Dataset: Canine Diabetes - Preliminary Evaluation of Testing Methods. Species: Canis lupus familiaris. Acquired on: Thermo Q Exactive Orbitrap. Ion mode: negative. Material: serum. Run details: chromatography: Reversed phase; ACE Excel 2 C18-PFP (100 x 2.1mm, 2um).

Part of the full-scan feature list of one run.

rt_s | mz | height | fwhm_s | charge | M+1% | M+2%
139 | 278.9802 | 1.3e5 | 13 | - | - | -
139 | 222.9891 | 1.1e5 | 6 | - | - | -
139 | 205.0716 | 9.4e4 | 4 | - | - | -
139 | 175.0246 | 7.6e4 | 5 | - | - | -
139 | 138.9649 | 6.6e4 | 19 | - | - | -
139 | 378.0787 | 6.2e4 | 3 | - | - | -
139 | 179.0198 | 4.8e4 | 3 | - | - | -
139 | 276.9876 | 3.6e5 | 8 | 1 | 6 | -
139 | 349.0813 | 2.6e5 | 5 | 1 | 18 | -
139 | 288.0837 | 2.5e5 | 4 | - | - | -
139 | 214.0769 | 2.5e5 | 5 | - | - | -
139 | 320.9775 | 2.4e5 | 6 | - | - | -
139 | 335.0297 | 2.2e5 | 5 | - | - | -
139 | 346.1254 | 2.1e5 | 4 | - | - | -
139 | 242.0781 | 2.1e5 | 4 | - | - | -
139 | 163.0248 | 2.1e5 | 5 | - | - | -
139 | 246.9545 | 1.9e5 | 5 | - | - | -
139 | 231.0451 | 1.8e5 | 5 | - | - | -
139 | 201.0165 | 1.8e5 | 5 | - | - | -
139 | 207.0873 | 1.6e5 | 4 | - | - | -
139 | 85.0289 | 1.4e5 | 5 | - | - | -
139 | 149.0459 | 9.8e4 | 9 | - | - | -
139 | 222.9989 | 9.6e4 | 5 | - | - | -
139 | 297.0090 | 7.7e4 | 5 | - | - | -
139 | 417.0693 | 7.2e4 | 4 | - | - | -
139 | 278.0549 | 7.2e4 | 4 | - | - | -
139 | 129.0365 | 5.7e4 | 6 | - | - | -
139 | 365.0532 | 5.6e4 | 3 | - | - | -
139 | 234.9914 | 5.5e4 | 3 | - | - | -
140 | 193.0096 | 1.7e5 | 6 | - | - | -
140 | 297.0564 | 1.7e5 | 5 | - | - | -
140 | 261.0064 | 1.3e5 | 5 | - | - | -
140 | 283.1033 | 1.2e5 | 5 | - | - | -
140 | 359.0269 | 1.0e5 | 5 | - | - | -
140 | 307.0124 | 8.7e4 | 4 | - | - | -
140 | 216.9932 | 8.5e4 | 6 | - | - | -
140 | 355.0983 | 7.5e4 | 4 | - | - | -
140 | 222.9690 | 7.1e4 | 9 | - | - | -
140 | 139.0163 | 5.9e4 | 5 | - | - | -
140 | 388.9647 | 4.5e4 | 6 | - | - | -
140 | 254.9626 | 4.4e4 | 6 | - | - | -
140 | 355.0508 | 4.0e4 | 2 | - | - | -
141 | 202.9641 | 1.6e5 | 7 | - | - | -
141 | 239.0147 | 9.4e4 | 7 | - | - | -
141 | 283.0050 | 8.9e4 | 5 | - | - | -
141 | 192.9357 | 6.4e4 | 5 | - | - | -
141 | 341.0460 | 5.7e4 | 3 | - | - | -
141 | 111.9733 | 4.9e4 | 78 | - | - | -
141 | 403.0163 | 4.3e4 | 4 | - | - | -
141 | 281.0879 | 4.2e4 | 6 | - | - | -
141 | 145.0141 | 4.0e4 | 6 | - | - | -
141 | 188.0176 | 3.6e4 | 5 | - | - | -
142 | 322.8978 | 1.8e5 | 282 | - | - | -
142 | 249.1089 | 7.3e4 | 4 | - | - | -
142 | 160.9179 | 6.0e4 | 248 | - | - | -
142 | 271.0910 | 4.5e4 | 3 | - | - | -
142 | 344.9750 | 4.2e4 | 5 | - | - | -
142 | 230.9085 | 3.4e4 | 6 | - | - | -
142 | 186.9925 | 3.1e4 | 6 | - | - | -
142 | 310.9179 | 2.8e4 | 16 | - | - | -
142 | 300.9852 | 6.7e4 | 5 | - | - | -
142 | 94.9246 | 5.6e4 | 56 | - | - | -
142 | 260.8975 | 2.8e4 | 17 | - | - | -
143 | 198.9364 | 1.2e5 | 6 | - | - | -
143 | 231.0984 | 5.2e4 | 4 | - | - | -
143 | 257.0392 | 5.0e4 | 4 | - | - | -
143 | 275.0196 | 3.9e4 | 3 | - | - | -
143 | 181.0383 | 3.5e4 | 5 | - | - | -
143 | 244.9285 | 3.1e4 | 4 | - | - | -
143 | 195.0508 | 2.9e4 | 2 | - | - | -
143 | 313.9460 | 2.8e4 | 4 | - | - | -
144 | 190.9284 | 2.1e5 | 4 | - | - | -
144 | 213.0493 | 9.8e4 | 4 | - | - | -
144 | 196.9206 | 5.8e4 | 4 | - | - | -
144 | 178.9775 | 4.5e4 | 6 | - | - | -
144 | 125.0244 | 3.6e4 | 15 | - | - | -
146 | 152.0231 | 2.0e5 | 5 | - | - | -
146 | 219.0137 | 1.5e5 | 5 | - | - | -
146 | 266.9447 | 7.9e4 | 11 | - | - | -
146 | 214.0217 | 7.5e4 | 5 | - | - | -
146 | 263.0033 | 7.5e4 | 6 | - | - | -
146 | 280.9838 | 5.7e4 | 4 | - | - | -
146 | 249.0069 | 4.8e4 | 5 | - | - | -
146 | 288.9495 | 4.1e4 | 9 | - | - | -
146 | 234.9902 | 3.4e4 | 4 | - | - | -
146 | 252.9068 | 3.4e4 | 18 | - | - | -
147 | 174.0771 | 3.7e5 | 6 | 1 | 8 | -
147 | 260.0450 | 3.0e5 | 9 | 1 | 12 | -
147 | 132.9950 | 2.7e5 | 7 | - | - | -
147 | 276.0174 | 2.6e5 | 9 | - | - | -
147 | 148.9546 | 2.6e5 | 12 | - | - | -
147 | 210.9723 | 1.3e5 | 8 | - | - | -
147 | 187.0028 | 1.2e5 | 5 | - | - | -
147 | 131.9986 | 7.5e4 | 6 | - | - | -
147 | 284.0253 | 7.3e4 | 11 | 1 | 12 | -
147 | 265.0191 | 6.9e4 | 5 | - | - | -
147 | 150.0183 | 6.7e4 | 5 | - | - | -
147 | 328.0325 | 6.3e4 | 9 | - | - | -
147 | 462.2404 | 6.0e4 | 7 | - | - | -
147 | 186.0771 | 5.8e4 | 4 | - | - | -
